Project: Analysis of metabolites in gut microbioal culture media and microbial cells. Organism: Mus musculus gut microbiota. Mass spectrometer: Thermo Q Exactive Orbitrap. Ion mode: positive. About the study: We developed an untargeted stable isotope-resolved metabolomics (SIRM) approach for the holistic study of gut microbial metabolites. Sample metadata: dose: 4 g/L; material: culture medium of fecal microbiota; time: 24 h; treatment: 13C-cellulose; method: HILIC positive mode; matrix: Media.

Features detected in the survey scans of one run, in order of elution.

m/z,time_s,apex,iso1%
179.047,143,3.1e6,-
172.133,143,2.0e6,-
167.118,143,1.8e6,-
261.144,143,1.7e6,-
175.108,143,1.7e6,-
190.144,143,1.7e6,-
202.053,143,1.6e6,-
146.081,143,1.6e6,-
148.034,143,1.5e6,-
156.065,143,1.4e6,-
135.102,143,1.4e6,-
338.341,143,1.3e6,-
158.027,143,1.1e6,-
160.043,143,1.1e6,-
148.043,143,1.1e6,-
244.129,143,1.1e6,-
381.187,143,1.1e6,-
206.138,143,9.2e5,-
150.049,143,9.0e5,-
168.065,143,8.2e5,-
188.092,143,7.2e5,-
227.081,143,7.1e5,-
60.045,143,7.1e5,-
273.159,143,6.9e5,-
133.032,143,6.7e5,-
151.042,143,6.5e5,-
271.128,143,6.4e5,-
180.132,143,6.1e5,-
137.060,143,6.0e5,-
160.079,143,5.9e5,-
227.114,143,5.8e5,-
257.113,143,5.0e5,-
135.080,145,4.9e6,-
224.139,145,1.9e6,-
213.159,145,1.8e6,-
111.117,145,1.6e6,-
259.074,145,1.6e6,-
72.045,145,1.4e6,-
209.128,145,1.3e6,-
181.133,145,1.2e6,-
151.133,145,1.1e6,-
159.113,145,8.7e5,-
224.091,145,7.2e5,-
124.039,145,7.1e5,-
174.076,145,6.6e5,-
272.258,145,6.0e5,-
415.356,145,5.9e5,-
107.049,145,5.7e5,-
113.060,145,5.0e5,-
169.133,146,4.5e6,-
286.273,146,2.8e6,-
227.139,146,2.8e6,-
223.115,146,2.0e6,-
169.122,146,1.3e6,-
151.096,146,1.3e6,-
132.065,146,1.3e6,-
153.066,146,1.1e6,-
194.117,146,1.1e6,-
114.055,146,9.7e5,-
70.065,146,9.5e5,-
313.273,146,9.4e5,-
333.195,146,8.8e5,-
308.171,146,8.4e5,-
140.107,146,7.5e5,-
217.010,146,7.4e5,-
304.302,146,7.3e5,-
288.195,146,7.3e5,-
502.265,146,6.9e5,-
247.143,146,6.5e5,-
277.154,146,6.0e5,-
397.414,146,5.6e5,-
318.180,146,4.9e5,-
187.090,146,4.9e5,-
331.283,146,4.8e5,-
235.143,146,4.5e5,-
171.113,148,4.6e6,-
300.289,148,3.9e6,22
185.128,148,3.2e6,-
144.065,148,2.9e6,-
174.149,148,2.6e6,-
260.123,148,2.3e6,-
146.117,148,2.0e6,-
211.119,148,1.7e6,-
137.027,148,1.5e6,-
305.171,148,1.4e6,-
159.076,148,1.2e6,-
288.280,148,1.2e6,-
158.117,148,1.1e6,-
119.016,148,1.0e6,-
162.076,148,9.4e5,-
290.287,148,7.7e5,-
427.150,148,7.5e5,-
246.125,148,7.4e5,-
223.144,148,6.7e5,-
93.121,148,6.6e5,-
183.149,148,6.6e5,-
316.343,148,6.5e5,-
548.237,148,5.8e5,-
101.060,148,5.0e5,-
198.087,148,4.6e5,-
582.323,149,3.8e6,38
343.244,149,1.6e6,-
199.144,149,1.5e6,-
264.131,149,1.0e6,-
210.123,149,1.0e6,-
252.147,149,9.2e5,-
129.139,149,8.0e5,-
218.102,149,7.9e5,-
70.066,149,7.5e5,-
411.361,149,6.6e5,-
154.073,149,6.3e5,-
490.424,149,5.9e5,-
414.380,149,4.6e5,-
162.112,149,4.5e5,-
389.220,149,4.5e5,-
688.606,149,4.5e5,-
285.134,150,1.8e6,-
262.119,150,1.5e6,-
249.123,150,1.2e6,-
161.092,150,1.1e6,-
134.027,150,8.8e5,-
207.113,150,8.7e5,-
115.039,150,7.8e5,-
198.124,150,7.1e5,-
165.102,150,6.9e5,-
191.048,150,6.7e5,-
250.116,150,6.6e5,-
193.097,150,6.5e5,-
127.012,150,6.1e5,-
494.307,150,4.9e5,-
233.128,150,4.8e5,-
215.118,150,4.5e5,-
226.118,152,4.2e6,14
277.126,152,4.0e6,11
118.086,152,3.9e6,-
139.086,152,2.4e6,-
153.102,152,2.3e6,-
276.134,152,2.2e6,14
385.346,152,2.2e6,38
141.102,152,1.1e6,-
148.097,152,1.1e6,-
76.095,152,9.8e5,-
148.172,152,9.7e5,-
207.057,152,8.8e5,-
112.076,152,8.3e5,-
293.100,152,7.9e5,-
203.085,152,7.1e5,-
247.118,152,7.0e5,-
179.118,152,6.8e5,-
110.072,152,6.7e5,-
237.134,153,5.1e6,14
284.139,153,4.6e6,20
155.118,153,3.4e6,-
125.015,153,1.7e6,-
209.092,153,1.7e6,-
269.106,153,1.4e6,-
151.086,153,7.8e5,-
431.383,153,7.3e5,-
531.263,153,6.0e5,-
182.117,153,5.0e5,-
220.088,153,4.4e5,-
236.116,155,2.8e6,-
167.081,155,1.7e6,-
395.177,155,1.4e6,-
115.087,155,1.3e6,-
257.100,155,1.2e6,-
159.104,155,1.2e6,-
259.107,155,9.0e5,-
446.206,155,8.0e5,-
205.097,155,7.6e5,-
168.102,155,5.2e5,-
154.050,155,5.1e5,-
157.097,156,4.7e6,-
214.118,156,4.2e6,-
197.092,156,2.2e6,18
154.097,156,1.7e6,-
235.109,156,1.5e6,-
141.059,156,8.9e5,-
73.085,156,5.7e5,-
82.052,156,4.5e5,-
86.061,157,3.9e6,-
147.076,157,2.5e6,-
224.083,157,1.2e6,-
134.081,157,1.0e6,-
70.066,157,5.7e5,-
259.128,159,5.1e6,10
241.154,159,2.7e6,-
263.069,159,2.0e6,-
104.071,159,2.0e6,-
79.022,159,1.9e6,-
187.107,159,1.9e6,-
130.050,159,1.7e6,-
413.377,159,1.5e6,-
184.108,159,1.4e6,-
129.102,159,1.4e6,-
233.103,159,1.1e6,-
194.084,159,9.1e5,-
219.079,159,8.3e5,-
260.196,159,7.7e5,-
262.613,159,7.0e5,-
